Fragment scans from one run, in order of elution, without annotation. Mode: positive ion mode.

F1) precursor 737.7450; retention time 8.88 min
88.1132 59
264.2691 6
614.6210 3
632.6332 40
650.6431 17
737.7465 100

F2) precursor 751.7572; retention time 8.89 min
88.1136 2
102.1289 45
264.2685 2
632.6343 11
633.6407 2
634.6392 6
650.6450 5
652.6519 2
710.3830 1
751.7642 100

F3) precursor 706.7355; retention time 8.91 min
189.1639 3
303.2150 5
320.2270 3
337.2806 4
339.2872 6
339.3093 3
367.3369 28
369.3316 3
369.3510 25
370.3511 32
371.3535 28
377.2354 4
385.3358 7
385.3542 5
407.3415 7
407.3582 4
409.3568 9
523.4725 4
566.7945 4
629.5170 14
647.5434 15
671.5407 4
671.5928 26
671.6097 11
671.6417 4
689.5430 8
689.7101 100
706.7325 40

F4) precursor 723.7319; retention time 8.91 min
59.0618 1
74.0975 8
88.1134 11
89.1175 2
147.1145 1
243.2099 1
264.2717 6
320.2219 1
338.2385 3
369.3496 15
370.3516 18
551.3155 1
608.5757 3
614.6111 4
616.2045 3
632.6283 31
636.6540 1
650.6292 6
650.6566 4
663.4619 5
664.4728 1
688.5576 1
688.6501 1
706.4884 5
706.5694 3
706.6262 3
706.7495 1
723.7369 100

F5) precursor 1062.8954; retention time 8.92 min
184.0730 4
308.2935 5
310.3102 4
413.2656 9
640.5680 4
672.6225 100
1045.8397 26
1062.8943 56

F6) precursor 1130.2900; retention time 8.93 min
266.9983 1
281.0502 3
297.0806 1
341.0148 3
355.0689 9
371.1003 14
429.0868 7
445.1181 11
503.1053 2
519.1360 2
1130.2880 100

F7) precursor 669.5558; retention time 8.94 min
147.1188 2
161.1334 3
229.2033 2
243.2151 4
301.2123 3
369.3502 71
393.2727 2
634.5688 3
634.6045 2
669.5571 100

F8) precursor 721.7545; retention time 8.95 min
59.0656 1
88.1134 27
243.2128 1
244.2118 1
266.2794 1
317.2148 1
318.2199 1
335.2223 2
369.3539 8
370.3575 10
424.3744 2
451.2184 3
580.5365 4
616.6246 1
616.6480 1
634.6434 9
634.6737 1
686.5527 1
686.6128 3
704.5663 1
704.5942 1
704.7628 1
721.7532 100

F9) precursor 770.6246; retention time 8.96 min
88.1130 1
161.1332 2
184.0741 3
310.3118 3
311.3101 1
362.2802 2
363.2838 2
411.1020 1
473.3664 6
499.3796 5
525.3876 7
527.4088 2
547.4700 32
565.2408 1
581.5383 1
604.8342 1
655.5599 1
685.5532 3
688.6519 3
705.4708 2
708.6240 2
710.3837 2
711.3733 2
712.3832 12
735.4793 1
753.5201 3
753.6956 1
770.6201 100

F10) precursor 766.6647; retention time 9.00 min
88.1134 14
102.1284 3
184.0717 1
647.6472 1
764.2284 1
766.6678 100

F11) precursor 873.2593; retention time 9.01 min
59.0624 3
88.1123 1
184.0743 2
483.2597 1
575.4949 1
614.4506 1
674.6271 1
786.5965 12
812.4225 1
813.4296 2
813.6480 2
855.7139 1
856.7071 2
873.2639 100

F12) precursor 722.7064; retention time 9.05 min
59.0634 8
88.1138 1
369.3485 3
423.3438 2
425.3627 7
437.3532 1
449.3593 4
463.3798 4
465.3942 1
477.3952 1
479.4059 1
505.4200 1
521.4582 1
535.4667 1
547.4727 1
561.4999 2
575.5035 4
581.5393 1
607.5688 4
646.6379 2
686.6383 1
687.6059 1
687.6432 1
704.6880 3
705.4991 1
705.5914 1
705.7288 1
722.7078 100

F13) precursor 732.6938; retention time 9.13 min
88.1130 12
184.0759 1
368.3387 1
369.3516 2
370.3539 4
371.3560 2
411.3740 1
435.3847 1
697.5833 2
715.6975 1
732.6951 100

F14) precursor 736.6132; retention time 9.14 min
88.1130 4
179.0012 16
349.2150 4
367.2234 9
368.2295 7
431.2816 28
437.3641 14
439.3783 31
447.2798 3
449.2928 4
465.3932 64
491.4078 14
493.4243 47
519.4398 100
521.4528 4
547.4701 27
575.5039 5
683.5635 13
701.5715 79
719.5864 19

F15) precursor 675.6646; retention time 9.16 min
360.3515 44
640.6259 100
658.6381 4
675.6633 13

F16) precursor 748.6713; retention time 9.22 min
88.1132 27
89.1163 4
264.2723 7
451.3701 6
475.3674 6
477.3921 5
491.3974 7
502.4843 3
533.4381 4
547.4678 17
561.4876 9
575.4907 9
680.6215 100
681.6587 3
682.6184 5
730.6936 21
731.5980 4

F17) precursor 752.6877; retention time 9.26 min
88.1133 24
711.3763 1
752.6890 100

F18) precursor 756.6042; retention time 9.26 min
184.0747 1
337.2409 14
365.1459 1
397.2886 3
416.3095 1
696.5859 28
756.6038 100

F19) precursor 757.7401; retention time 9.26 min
83.0860 1
100.1129 23
184.0695 4
337.2365 10
338.2433 4
389.2639 2
397.2878 1
503.1039 2
688.5775 2
696.5567 3
697.5950 36
739.6299 2
757.7445 100

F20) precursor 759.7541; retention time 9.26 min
88.1100 4
100.1147 7
102.0937 4
102.1275 31
184.0738 100
185.0766 12
337.2360 12
640.6276 11
696.5805 19
701.6709 9
757.1437 4
759.7537 89

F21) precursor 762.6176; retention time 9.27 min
184.0727 3
263.2372 4
463.3779 57
465.3942 100
467.4111 22
489.3951 20
491.4090 33
493.4276 7
517.4240 30
519.4417 15
545.4567 35
547.4705 21
573.4863 30
575.4985 30
601.5179 59
680.6205 47
727.6261 6
745.6328 22

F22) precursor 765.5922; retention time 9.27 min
88.1137 7
102.1270 1
465.3804 1
467.3928 2
468.4101 1
493.4171 1
509.3610 1
548.4606 1
580.5359 3
618.1819 3
660.6614 4
660.6934 1
678.6755 3
680.6182 40
703.6008 5
730.6082 1
748.6490 1
765.5965 100

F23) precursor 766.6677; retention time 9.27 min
88.1133 13
102.1286 3
184.0727 1
281.0518 1
445.1242 1
466.3925 1
468.3968 1
469.4058 1
480.3287 1
520.4454 1
577.5161 1
581.5377 1
661.6745 1
679.6758 1
681.6204 16
704.6087 1
731.5889 1
749.6291 1
764.2045 1
766.6707 100

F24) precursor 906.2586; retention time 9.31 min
147.0655 1
207.0316 2
221.0840 5
266.9987 1
281.0509 6
295.1031 2
341.0175 7
355.0696 17
369.1218 1
400.9841 1
415.0363 2
429.0881 25
489.0544 1
503.1061 3
577.1249 1
651.1436 1
889.2302 2
906.2545 100

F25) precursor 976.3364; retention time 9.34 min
88.1136 20
184.0698 1
818.6240 1
833.6084 1
872.5643 1
891.6948 1
894.6586 1
894.7090 4
894.7438 1
899.4446 1
911.4822 2
911.5119 1
913.3832 2
916.5790 2
923.5639 1
941.5265 1
976.3343 100

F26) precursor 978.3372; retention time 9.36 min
88.1136 22
599.5901 1
661.5013 1
817.6508 1
835.6422 1
854.6341 1
893.6495 1
893.7081 12
893.7373 3
900.4841 1
913.4816 2
913.5036 1
915.4968 1
916.5434 3
918.3796 1
918.4379 1
918.5276 4
918.5653 5
918.6961 1
925.5128 3
925.8013 3
942.5445 2
943.5114 1
943.7952 5
943.8322 2
948.3403 1
961.7473 2
978.3345 100

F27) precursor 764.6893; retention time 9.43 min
88.1129 1
102.1284 19
465.3951 1
467.4066 1
491.4043 1
493.4278 2
495.4325 1
497.4459 1
547.4732 1
579.5294 7
605.5401 1
617.1766 2
747.6320 1
764.6864 100

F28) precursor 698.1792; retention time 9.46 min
521.1375 11
594.1682 15
638.1539 100
656.1695 4
698.1780 55

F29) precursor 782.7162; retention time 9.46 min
88.1130 23
184.0731 50
477.3212 3
495.4446 2
523.4672 7
551.4977 25
579.5332 11
599.4946 6
722.6150 2
723.4643 4
723.4951 8
747.6188 17
765.6521 5
782.7143 100

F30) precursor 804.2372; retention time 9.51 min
207.0303 7
223.0634 11
281.0497 22
297.0811 12
341.0191 12
355.0690 43
371.1019 51
413.2655 100
414.2704 100
429.0879 22
445.1198 16
499.6842 23
500.6873 29
501.7014 13
521.5116 9
522.4559 7
522.5220 7
523.5317 11
577.5125 23
603.5233 7
611.8833 17
613.8721 7
621.4796 10
744.4636 17
744.6321 7
745.4740 9
787.6629 21
804.2302 70

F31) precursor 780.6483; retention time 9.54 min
221.0481 1
222.0475 3
223.0478 3
239.0379 1
463.2876 2
474.3324 5
475.3292 8
492.3364 1
574.4870 2
597.4839 5
721.4680 5
727.5974 4
727.6281 2
745.6194 40
763.6379 8
769.6255 4
780.6368 100

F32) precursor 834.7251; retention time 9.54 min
88.1133 14
184.0732 1
521.4507 3
523.4680 3
547.4683 5
549.4853 12
561.4473 1
575.4999 26
577.5174 9
603.5303 12
817.6836 3
834.7375 100

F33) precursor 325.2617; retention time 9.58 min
88.1137 100
102.1299 6
127.0865 9
180.1685 4
181.0648 6
208.1693 23
223.1100 14
224.1195 4
238.1566 17
241.1275 6
242.1510 4
242.1926 18
264.9864 4
266.1965 5
283.1773 11
308.1711 4
308.2601 4
325.2639 70

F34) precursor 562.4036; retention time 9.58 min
88.1144 21
102.1300 2
189.1583 3
545.5027 2
545.5289 5
562.4052 100

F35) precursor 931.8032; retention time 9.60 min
59.0644 2
88.1139 4
317.1866 1
578.5188 2
602.5365 2
605.5562 1
630.4809 1
811.6053 2
820.4997 1
834.5251 2
846.6639 17
850.5696 2
866.5810 1
866.6110 1
868.7238 2
871.6188 1
871.6319 2
871.6456 2
871.6828 1
873.6804 1
887.6857 1
896.7353 2
896.8005 1
896.8850 1
914.7285 2
914.7989 3
914.8303 1
931.8008 100

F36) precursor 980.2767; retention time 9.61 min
147.0656 1
207.0312 1
221.0833 4
281.0505 8
295.1028 1
341.0169 4
355.0695 8
369.1205 1
415.0354 2
429.0875 13
503.1058 11
963.2470 2
963.7206 4
980.2733 100

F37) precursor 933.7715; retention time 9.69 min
59.0633 3
848.6803 20
873.6865 1
933.7702 100

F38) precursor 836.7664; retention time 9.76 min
88.1136 27
532.7465 1
533.7519 1
549.4868 11
551.5052 1
563.4645 1
575.5028 1
577.5172 31
612.8800 1
819.7047 2
836.7603 100

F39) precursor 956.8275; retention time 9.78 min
88.1132 6
597.4960 4
611.5112 5
623.5006 4
798.6545 9
798.6891 4
871.6771 7
874.6962 100
898.6570 4
898.6992 18
898.7416 4
921.7652 4
939.7360 10

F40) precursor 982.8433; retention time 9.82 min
88.1136 4
824.6838 3
897.6979 13
899.7174 3
900.7090 100
924.6871 4
924.7191 8
965.7327 19
982.8340 86

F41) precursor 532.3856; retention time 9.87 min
115.0202 4
143.0150 30
161.0267 3
329.2159 35
515.4117 100
532.3839 21

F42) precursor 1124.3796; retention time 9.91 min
88.1125 25
355.0694 3
1124.3810 100

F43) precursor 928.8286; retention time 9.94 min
100.1122 1
102.1283 27
817.5191 1
893.6378 1
911.7272 5
928.8239 100

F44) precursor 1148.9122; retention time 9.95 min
570.3971 1
579.5290 21
720.5513 16
875.7201 1
876.7044 2
1053.7023 1
1148.9127 100

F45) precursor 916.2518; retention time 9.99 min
88.1126 8
355.0684 4
371.1017 4
578.5106 4
603.5314 50
604.5362 100
605.5389 25
616.4948 4
898.7579 22
899.7567 9
916.2636 8

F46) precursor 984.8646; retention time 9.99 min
88.1131 7
899.7060 13
901.7258 3
902.7238 49
926.7258 7
984.8528 100

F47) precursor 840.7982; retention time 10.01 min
88.1136 17
89.1172 4
524.4657 1
551.4958 1
552.5112 2
553.5054 4
567.5018 1
580.5484 2
581.5546 1
599.4929 1
655.5667 1
763.5117 1
793.5440 1
823.7217 1
823.7468 1
837.7142 3
838.0892 1
840.7912 100

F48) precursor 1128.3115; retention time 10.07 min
207.0311 1
221.0839 3
281.0487 4
295.1020 2
341.0168 2
355.0694 10
369.1209 1
415.0331 1
429.0883 11
503.1042 4
577.1274 1
651.1481 1
873.2055 1
1111.2777 3
1128.3120 100

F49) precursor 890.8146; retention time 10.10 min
88.1136 41
575.4999 5
577.5178 24
603.5339 6
605.5516 1
873.7432 6
887.9755 1
890.8073 100

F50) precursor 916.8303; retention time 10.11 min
88.1132 57
601.5170 6
603.5322 12
899.7610 2
913.9008 3
916.8267 100

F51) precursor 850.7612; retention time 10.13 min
548.4738 2
549.4791 5
550.4822 9
551.4910 9
552.4962 12
553.4983 7
574.4918 2
575.4913 8
576.4966 12
577.5009 12
578.5099 9
579.5170 6
602.5251 1
603.5223 2
604.5286 5
605.5295 4
799.6287 1
815.6592 2
815.7200 1
833.7374 4
850.7646 100

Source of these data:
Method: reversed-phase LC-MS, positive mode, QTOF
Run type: pooled QC
Project: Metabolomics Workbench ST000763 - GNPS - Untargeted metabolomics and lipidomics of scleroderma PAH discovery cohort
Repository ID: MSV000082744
